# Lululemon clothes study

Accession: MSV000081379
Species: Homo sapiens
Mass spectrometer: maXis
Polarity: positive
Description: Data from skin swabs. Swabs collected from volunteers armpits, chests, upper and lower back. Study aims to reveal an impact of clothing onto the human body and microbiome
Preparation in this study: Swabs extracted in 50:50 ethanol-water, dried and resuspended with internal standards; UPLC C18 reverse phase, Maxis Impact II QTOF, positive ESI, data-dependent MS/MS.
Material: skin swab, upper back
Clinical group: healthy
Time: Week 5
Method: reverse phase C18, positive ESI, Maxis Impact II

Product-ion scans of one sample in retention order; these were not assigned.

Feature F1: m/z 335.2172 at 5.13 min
strong (>30%): 197.0474 238.1122 324.1028 325.0823 333.1423 335.2156
medium (5-30%): 201.0257 259.1624 307.1468 333.2022

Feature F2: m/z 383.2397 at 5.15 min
strong (>30%): 381.2634 383.2405
medium (5-30%): 183.1157 279.1310 339.2293 350.1956 360.0239 364.1886 381.2206
weak (<5%): 249.0584

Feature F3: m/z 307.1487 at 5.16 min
strong (>30%): 112.9940 166.9997 178.0472 194.0760 205.1265 249.0678 275.1395 279.1776 291.1989 307.1490

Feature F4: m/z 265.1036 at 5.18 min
strong (>30%): 125.0950 135.0828 200.0951 209.0872 221.0544 223.0962 235.0919 247.1700 249.1526 263.0788

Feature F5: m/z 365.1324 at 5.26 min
strong (>30%): 363.1552 365.1343
medium (5-30%): 135.1150 177.0679 213.0101 224.1950 234.9085 289.0255 323.1318 349.2679

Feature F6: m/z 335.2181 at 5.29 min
strong (>30%): 193.1229 217.0696 248.1134 251.0740 266.0981 278.1506 317.1356 318.3709 327.1578 333.7064

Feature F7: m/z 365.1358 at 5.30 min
strong (>30%): 216.1522 246.1318 365.1339
medium (5-30%): 119.0870 183.1024 211.0733 260.1286 308.1461 323.1288 337.8848

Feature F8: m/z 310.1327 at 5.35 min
strong (>30%): 107.0872 115.0376 149.1326 153.1255 175.1125 186.0813 209.0844 223.1112 249.1182 310.1355

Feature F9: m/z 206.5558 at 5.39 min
strong (>30%): 105.0330 179.0036 197.0125
medium (5-30%): 131.1060 182.9731 195.0486 195.1807 198.0177 201.0119 204.0526

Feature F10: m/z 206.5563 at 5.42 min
strong (>30%): 105.0325 197.0078
medium (5-30%): 106.0354 107.0270 107.0414 160.9927 175.0282 178.9995 195.0522 199.0064

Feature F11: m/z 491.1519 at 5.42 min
strong (>30%): 334.0969
medium (5-30%): 105.0323 149.0587 335.0998 475.1042 476.1132
weak (<5%): 106.0342 285.0672 336.0939 389.0904

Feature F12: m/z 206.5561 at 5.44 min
strong (>30%): 105.0331 197.0128 204.0499
medium (5-30%): 83.0861 100.9895 105.0726 133.0812 160.9915 178.9977 195.0493

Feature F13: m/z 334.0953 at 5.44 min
strong (>30%): 105.0328 149.0601 150.0621 334.0968
medium (5-30%): 106.0377 215.0215 286.0710 315.1264
weak (<5%): 178.9994 267.0512

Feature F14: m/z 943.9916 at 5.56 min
strong (>30%): 692.3007 940.5754 941.5040 943.9979
medium (5-30%): 211.0932 223.1287 297.1119 608.6802 633.2836 816.9855

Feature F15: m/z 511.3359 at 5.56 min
strong (>30%): 311.1734 409.1401 458.4111 464.7046 507.4958 511.3427
medium (5-30%): 115.0737 203.1431 264.0938 330.9684

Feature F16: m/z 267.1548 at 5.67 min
strong (>30%): 267.1564
medium (5-30%): 85.0874 111.0778 141.0895 186.0783 203.1772 226.9496 237.9277 251.2032 265.1499

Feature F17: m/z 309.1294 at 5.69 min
strong (>30%): 309.1305
medium (5-30%): 97.0657 151.0966 170.0658 192.1497 192.8432 244.0675 289.8319 292.1521 300.1646

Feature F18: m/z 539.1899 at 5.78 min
strong (>30%): 539.1891
medium (5-30%): 177.1474 227.0637 327.8637 353.1231 360.2012 399.4819 468.9084 484.2633 527.2480

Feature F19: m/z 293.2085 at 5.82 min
strong (>30%): 271.1026 293.2062
medium (5-30%): 121.0982 123.0763 161.0927 171.1142 185.0043 209.0787 269.0984 275.1970

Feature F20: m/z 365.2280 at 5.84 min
strong (>30%): 365.2281
medium (5-30%): 187.1474 221.1164 325.1683 328.1990 335.1808 338.8770 345.6856 349.2369 363.2172

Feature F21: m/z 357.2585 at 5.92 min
strong (>30%): 163.0766 357.2630
medium (5-30%): 105.0337 189.1086 252.1286 262.9235 310.2501 323.2678 326.1170 337.1871

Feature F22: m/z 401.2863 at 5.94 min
strong (>30%): 401.2881
medium (5-30%): 96.0891 145.0891 163.1489 198.1531 281.2175 287.0786 291.1386 357.2027 360.2314

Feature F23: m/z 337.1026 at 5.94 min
strong (>30%): 337.1056
medium (5-30%): 89.0621 111.0086 191.1407 277.1016 291.1692 301.1038 335.2088 335.2151 335.2875

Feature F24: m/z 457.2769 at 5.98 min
strong (>30%): 457.2770
medium (5-30%): 165.0928 177.0174 232.9195 243.1317 252.1285 395.2182 432.1700 437.3188 442.1756

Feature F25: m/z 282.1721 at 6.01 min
strong (>30%): 123.0674 153.1106 195.1789 209.1937 215.1693 241.9844 246.9132 265.2149 280.2366 282.1682

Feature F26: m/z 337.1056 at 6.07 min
strong (>30%): 337.1092
medium (5-30%): 106.0362 115.0396 151.1065 160.9889 281.2210 291.1082 293.2129 296.3335 335.2091

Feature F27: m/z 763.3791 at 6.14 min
strong (>30%): 321.1465 365.1336 421.2340 422.2320
medium (5-30%): 205.1664 366.1387 421.1777 471.9537 511.2434 632.2971

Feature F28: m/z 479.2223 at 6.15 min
strong (>30%): 479.2261
medium (5-30%): 123.0454 323.1500 343.2391 351.0047 368.0410 407.2036 427.2169 437.0363 437.1634

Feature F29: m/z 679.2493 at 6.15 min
strong (>30%): 337.1062 365.1360 366.1392
medium (5-30%): 121.0981 151.1114 198.0888 233.1205 335.2115 367.1500 478.0563

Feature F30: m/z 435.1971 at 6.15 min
strong (>30%): 363.1758 435.1996
medium (5-30%): 117.0993 149.1058 163.0880 253.0784 336.9736 365.1371 387.2894 399.1161

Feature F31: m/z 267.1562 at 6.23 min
strong (>30%): 267.1577
medium (5-30%): 156.0770 187.1367 191.1738 193.0923 196.8993 251.0233

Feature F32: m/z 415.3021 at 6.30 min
strong (>30%): 415.3019
medium (5-30%): 95.0496 185.1342 189.0348 197.0055 209.8798 331.1534 379.1455 398.2014 413.1056

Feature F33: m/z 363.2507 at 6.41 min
strong (>30%): 244.1766 363.2482
medium (5-30%): 127.1167 136.0683 228.0583 232.0788 281.0141 305.0078 306.1740 361.2152

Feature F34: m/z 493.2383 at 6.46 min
strong (>30%): 493.2424
medium (5-30%): 99.0455 158.0058 177.1154 275.0761 328.0868 421.2227 422.2281 446.2887 473.1997

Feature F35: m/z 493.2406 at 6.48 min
strong (>30%): 493.2411
medium (5-30%): 113.0616 173.0497 214.1333 336.9476 350.2100 362.2145 421.2154 446.9919 472.7583

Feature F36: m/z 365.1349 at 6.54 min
strong (>30%): 363.2500 365.1361
medium (5-30%): 126.9708 217.0312 223.1528 225.1116 283.1140 285.1152 299.1342 303.1238

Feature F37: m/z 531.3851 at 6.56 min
strong (>30%): 507.4947 531.3881
medium (5-30%): 111.0862 166.0975 210.1163 284.1673 295.2098 297.1497 358.3176 506.7682

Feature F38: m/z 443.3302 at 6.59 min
strong (>30%): 443.3324
medium (5-30%): 97.0597 167.0353 169.1940 276.9951 286.1409 419.1902 437.1870 440.8445 441.2942

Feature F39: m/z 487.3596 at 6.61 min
strong (>30%): 487.3595
medium (5-30%): 292.1860 333.1893 372.2397 377.2088 395.2222 414.4177 430.3297 458.2745 477.0678

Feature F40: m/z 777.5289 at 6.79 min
strong (>30%): 777.5333
medium (5-30%): 143.1049 319.2024 331.2184 486.2943 663.4788 735.4809 736.4954 758.4644 774.4916

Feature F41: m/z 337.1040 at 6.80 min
strong (>30%): 87.0476 321.2458 337.1045
medium (5-30%): 213.1670 217.0490 235.0489 237.1511 264.8354 293.2093 319.2166

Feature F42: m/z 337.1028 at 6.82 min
strong (>30%): 337.1023
medium (5-30%): 142.9430 163.0980 183.0779 213.1234 251.0705 297.1738 299.3716 315.1769 316.0154

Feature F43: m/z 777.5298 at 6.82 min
strong (>30%): 777.5334
medium (5-30%): 99.0793 273.1411 318.9250 660.3638 701.4955 722.4257 735.4987 736.4744 737.4962

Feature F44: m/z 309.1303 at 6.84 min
strong (>30%): 309.1307
medium (5-30%): 135.1196 173.1519 189.0237 193.0423 200.8562 204.8668 307.2240

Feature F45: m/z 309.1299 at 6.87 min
strong (>30%): 309.1313
medium (5-30%): 83.0860 99.0813 150.0263 207.0390 261.2182 276.8664 291.9615 298.0052 307.2283

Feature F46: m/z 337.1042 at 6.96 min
strong (>30%): 337.1039
medium (5-30%): 247.0727 258.8674 263.1981 282.8629 285.1720 291.1902 294.1945 298.1770 303.1807

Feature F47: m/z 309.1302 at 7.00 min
strong (>30%): 309.1294
medium (5-30%): 113.0913 131.1081 159.0190 181.0840 216.8610 218.8746 234.2254 303.1859 307.2339

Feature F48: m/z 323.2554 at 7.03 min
strong (>30%): 303.1737 323.2557
medium (5-30%): 155.1328 174.9805 213.9993 277.9076 307.2687 308.0406 321.2336 321.2622

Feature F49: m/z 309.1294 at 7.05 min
strong (>30%): 309.1302
medium (5-30%): 188.1541 202.8708 218.8648 261.2181 273.1477 274.0898 276.8862 291.8492 307.2618

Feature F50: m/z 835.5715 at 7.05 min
strong (>30%): 835.5739
medium (5-30%): 211.0961 259.0757 320.1425 337.1162 346.9680 759.5289 778.2484 793.5292 831.6396

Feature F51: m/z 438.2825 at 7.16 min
strong (>30%): 89.0602 438.2850
medium (5-30%): 149.0643 181.0490 203.0268 210.1150 241.2475 288.9069 357.2628 385.1169

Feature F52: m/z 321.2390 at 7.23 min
strong (>30%): 321.2400
medium (5-30%): 145.0963 167.1103 235.1223 252.0908 259.9998 319.2132
weak (<5%): 196.7875

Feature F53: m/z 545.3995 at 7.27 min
strong (>30%): 545.4020
medium (5-30%): 231.2024 431.2307
weak (<5%): 227.0876 314.1982 395.9431 427.9452 510.0864 522.7122 524.4712

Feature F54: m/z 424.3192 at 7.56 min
strong (>30%): 115.1111 117.0913 173.1508 175.1306 233.1756
medium (5-30%): 81.0313 97.0913 115.0732 231.1959 307.2437

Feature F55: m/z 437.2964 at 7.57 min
strong (>30%): 437.2981
medium (5-30%): 115.1012 116.1193 117.0927 173.1554 243.1815 248.0941 434.7946 435.3014 435.7912

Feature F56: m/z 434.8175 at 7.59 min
strong (>30%): 81.0315 115.1134 117.0906 174.1596 191.1571 210.1740 371.2606 400.8163 406.2690 416.7561

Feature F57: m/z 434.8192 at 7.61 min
strong (>30%): 81.0367 115.1122 117.0906 173.1497 191.1462 231.1954 320.8592 321.8731 358.7552 432.1497

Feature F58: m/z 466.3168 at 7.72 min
strong (>30%): 466.3185
medium (5-30%): 81.0314 101.0976 115.1182 117.0885 233.1752 243.1631 263.1757 369.2491 463.8210

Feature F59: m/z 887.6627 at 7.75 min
strong (>30%): 115.1117 173.1535 231.1958
medium (5-30%): 117.0903 232.1983 249.2139 307.2498 365.2928 367.2659 887.6619

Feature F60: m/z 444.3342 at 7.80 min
strong (>30%): 115.1088 117.0894 118.0918 173.1547 175.1304 233.1763
medium (5-30%): 115.0738 157.1262 274.9711 291.2204
